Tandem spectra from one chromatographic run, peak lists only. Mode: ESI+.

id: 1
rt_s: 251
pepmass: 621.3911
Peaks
[89.054, 16] / [133.081, 48] / [144.074, 13] / [177.109, 26] / [187.109, 10] /
[221.139, 15] / [277.103, 100] / [278.104, 17] / [283.173, 9] / [305.136, 21] /
[307.146, 14] / [337.106, 32] / [365.134, 12] / [388.082, 8]

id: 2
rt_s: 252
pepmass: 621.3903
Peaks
[133.083, 14] / [177.108, 24] / [219.130, 9] / [221.136, 10] / [229.112, 10] /
[265.160, 14] / [277.102, 100] / [281.144, 13] / [305.129, 19] / [307.115, 10] /
[307.191, 16] / [337.106, 25] / [365.138, 21] / [405.147, 11]

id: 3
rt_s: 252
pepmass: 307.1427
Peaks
[155.034, 7] / [173.043, 13] / [191.057, 26] / [209.066, 100] / [210.068, 14] /
[227.081, 7]

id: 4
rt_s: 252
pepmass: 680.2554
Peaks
[337.103, 46] / [338.104, 10] / [365.135, 100] / [366.139, 17] / [367.141, 6]

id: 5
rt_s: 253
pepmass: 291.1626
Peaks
[158.066, 5] / [175.079, 14] / [190.949, 5] / [191.055, 10] / [193.087, 100] /
[194.090, 25] / [195.087, 22] / [209.066, 30] / [213.092, 9] / [215.097, 5] /
[231.105, 14] / [255.144, 11] / [273.151, 14] / [291.164, 4]

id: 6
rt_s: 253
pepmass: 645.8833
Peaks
[89.050, 17] / [133.082, 68] / [134.086, 14] / [149.056, 100] / [177.109, 29] /
[188.102, 18] / [199.177, 16] / [283.170, 20] / [315.122, 15] / [331.113, 15] /
[335.182, 22] / [337.102, 55] / [365.126, 23] / [453.121, 15]

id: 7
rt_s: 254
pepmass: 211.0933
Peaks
[77.031, 9] / [77.050, 6] / [79.049, 4] / [84.954, 5] / [101.025, 5] /
[105.029, 100] / [105.062, 7] / [106.035, 13] / [112.985, 5] / [116.061, 4] /
[149.060, 11] / [151.061, 6] / [185.058, 6] / [209.066, 12]

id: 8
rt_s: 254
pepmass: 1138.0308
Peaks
[244.125, 91] / [245.132, 20] / [337.098, 20] / [357.180, 13] / [451.262, 11] /
[489.199, 10] / [835.210, 13] / [841.991, 13] / [940.019, 11] / [945.050, 11] /
[989.789, 11] / [1049.173, 13] / [1133.552, 13] / [1138.034, 100]

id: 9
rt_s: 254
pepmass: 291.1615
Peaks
[95.076, 9] / [137.094, 9] / [147.028, 9] / [169.082, 14] / [175.078, 16] /
[191.143, 11] / [193.088, 100] / [194.091, 23] / [195.094, 13] / [209.066, 31] /
[214.090, 10] / [231.092, 9] / [273.148, 13] / [274.973, 9]

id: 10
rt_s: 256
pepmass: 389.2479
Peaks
[105.069, 5] / [121.021, 5] / [131.084, 5] / [145.062, 5] / [145.100, 4] /
[147.118, 5] / [149.016, 5] / [181.047, 6] / [209.067, 8] / [215.014, 4] /
[227.071, 11] / [230.069, 4] / [373.198, 4] / [389.250, 100]

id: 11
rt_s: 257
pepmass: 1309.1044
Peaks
[152.177, 3] / [233.083, 4] / [337.098, 6] / [400.152, 4] / [455.238, 3] /
[698.969, 4] / [1051.454, 6] / [1064.145, 3] / [1138.532, 3] / [1155.574, 4] /
[1176.733, 3] / [1273.665, 4] / [1297.694, 4] / [1309.103, 100]

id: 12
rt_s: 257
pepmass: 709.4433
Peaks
[105.064, 6] / [131.085, 6] / [133.083, 16] / [151.070, 6] / [155.095, 7] /
[166.087, 5] / [177.109, 4] / [188.106, 4] / [193.119, 5] / [365.133, 100] /
[365.193, 7] / [366.135, 25] / [451.262, 5] / [707.390, 6]

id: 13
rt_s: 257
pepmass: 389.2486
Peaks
[109.095, 8] / [131.050, 8] / [169.058, 8] / [181.046, 16] / [181.113, 13] /
[191.054, 8] / [197.115, 10] / [204.080, 11] / [215.033, 8] / [217.157, 9] /
[273.065, 11] / [287.058, 8] / [373.167, 8] / [389.249, 100]

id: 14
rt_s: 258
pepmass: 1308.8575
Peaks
[337.103, 27] / [800.367, 11] / [961.588, 11] / [996.009, 11] / [1051.443, 11] /
[1134.898, 12] / [1155.755, 11] / [1234.087, 13] / [1259.118, 10] / [1283.353, 10] /
[1292.576, 11] / [1294.443, 12] / [1304.082, 14] / [1308.855, 100]

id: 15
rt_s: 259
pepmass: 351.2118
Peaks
[168.992, 8] / [170.053, 8] / [177.098, 8] / [192.100, 8] / [195.135, 8] /
[213.058, 9] / [224.064, 9] / [225.083, 8] / [233.079, 10] / [235.130, 15] /
[251.128, 13] / [333.202, 13] / [349.196, 18] / [351.214, 100]

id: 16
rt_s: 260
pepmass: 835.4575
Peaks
[129.049, 12] / [181.087, 11] / [229.152, 19] / [233.073, 17] / [251.118, 11] /
[279.134, 21] / [398.220, 11] / [421.168, 19] / [449.242, 11] / [503.309, 12] /
[591.348, 11] / [758.942, 12] / [792.914, 11] / [835.460, 100]

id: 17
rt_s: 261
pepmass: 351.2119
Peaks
[133.055, 3] / [135.078, 3] / [151.072, 3] / [161.075, 3] / [166.986, 4] /
[197.005, 3] / [207.120, 3] / [217.056, 3] / [229.066, 3] / [275.085, 2] /
[331.202, 3] / [333.203, 11] / [349.198, 4] / [351.212, 100]

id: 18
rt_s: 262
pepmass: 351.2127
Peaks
[109.062, 7] / [114.034, 4] / [119.045, 4] / [121.060, 4] / [172.934, 4] /
[195.021, 5] / [197.010, 4] / [215.023, 11] / [244.089, 4] / [251.076, 4] /
[333.121, 4] / [333.206, 13] / [349.198, 7] / [351.212, 100]

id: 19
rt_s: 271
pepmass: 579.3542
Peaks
[147.072, 26] / [184.071, 20] / [233.075, 43] / [242.147, 21] / [267.149, 32] /
[337.102, 100] / [338.110, 42] / [339.102, 20] / [365.134, 52] / [365.175, 20] /
[411.208, 22] / [479.181, 22] / [577.333, 23] / [579.352, 60]

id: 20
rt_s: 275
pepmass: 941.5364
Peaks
[81.032, 7] / [337.102, 14] / [475.264, 6] / [574.338, 6] / [614.337, 7] /
[631.653, 6] / [638.366, 5] / [639.302, 6] / [658.667, 6] / [744.242, 6] /
[759.271, 11] / [844.430, 6] / [882.486, 6] / [941.539, 100]

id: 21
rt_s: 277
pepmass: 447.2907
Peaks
[93.065, 6] / [110.067, 7] / [123.077, 10] / [135.110, 6] / [165.128, 6] /
[189.100, 6] / [209.067, 11] / [233.079, 6] / [235.125, 9] / [245.132, 18] /
[259.037, 6] / [285.134, 7] / [375.268, 6] / [447.291, 100]

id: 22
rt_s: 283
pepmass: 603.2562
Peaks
[261.105, 27] / [262.112, 4] / [337.107, 4] / [365.135, 100] / [366.137, 19]

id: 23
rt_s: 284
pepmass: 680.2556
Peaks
[337.102, 47] / [338.106, 10] / [365.133, 100] / [366.138, 27] / [367.142, 4]

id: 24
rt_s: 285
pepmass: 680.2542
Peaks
[261.110, 3] / [337.103, 52] / [338.105, 6] / [365.134, 100] / [366.139, 28] /
[367.144, 3] / [445.231, 5]

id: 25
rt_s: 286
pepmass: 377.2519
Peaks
[105.029, 11] / [160.987, 21] / [163.070, 7] / [179.000, 20] / [191.059, 11] /
[197.007, 39] / [202.014, 7] / [215.018, 100] / [216.016, 7] / [233.034, 8] /
[258.102, 27] / [277.074, 11] / [295.085, 18] / [313.092, 31]

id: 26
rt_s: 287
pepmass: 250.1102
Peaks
[105.030, 73] / [135.047, 18] / [137.042, 11] / [163.026, 11] / [164.080, 9] /
[181.032, 10] / [199.044, 100] / [200.044, 20] / [201.037, 11] / [203.050, 10] /
[221.060, 24] / [239.074, 44] / [240.076, 25] / [241.074, 14]

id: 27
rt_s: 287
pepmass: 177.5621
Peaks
[77.035, 9] / [91.048, 8] / [105.029, 100] / [115.003, 5] / [130.998, 12] /
[133.011, 7] / [148.976, 4] / [149.013, 6] / [151.024, 8] / [152.023, 6] /
[153.022, 6] / [167.017, 6] / [169.038, 10] / [175.025, 5]

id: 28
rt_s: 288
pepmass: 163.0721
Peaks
[77.032, 27] / [95.044, 12] / [105.030, 100] / [105.917, 4] / [106.084, 4] /
[118.073, 4] / [135.100, 5]

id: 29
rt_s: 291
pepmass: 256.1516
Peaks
[105.029, 100] / [106.032, 6] / [160.987, 3] / [163.072, 4] / [178.999, 4] /
[197.009, 10] / [202.016, 5] / [215.020, 22]

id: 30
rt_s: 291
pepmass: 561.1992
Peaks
[160.991, 14] / [178.995, 18] / [197.008, 16] / [215.020, 60] / [216.025, 9] /
[255.051, 7] / [261.108, 25] / [277.072, 10] / [295.082, 50] / [313.094, 83] /
[323.078, 100] / [324.083, 19] / [325.193, 11] / [341.089, 100]

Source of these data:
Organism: Homo sapiens
Mass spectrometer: maXis
Study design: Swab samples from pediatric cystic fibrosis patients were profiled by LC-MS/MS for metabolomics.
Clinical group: pediatric cystic fibrosis
Method: maXis LC-MS/MS
Data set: Pediatric CF samples
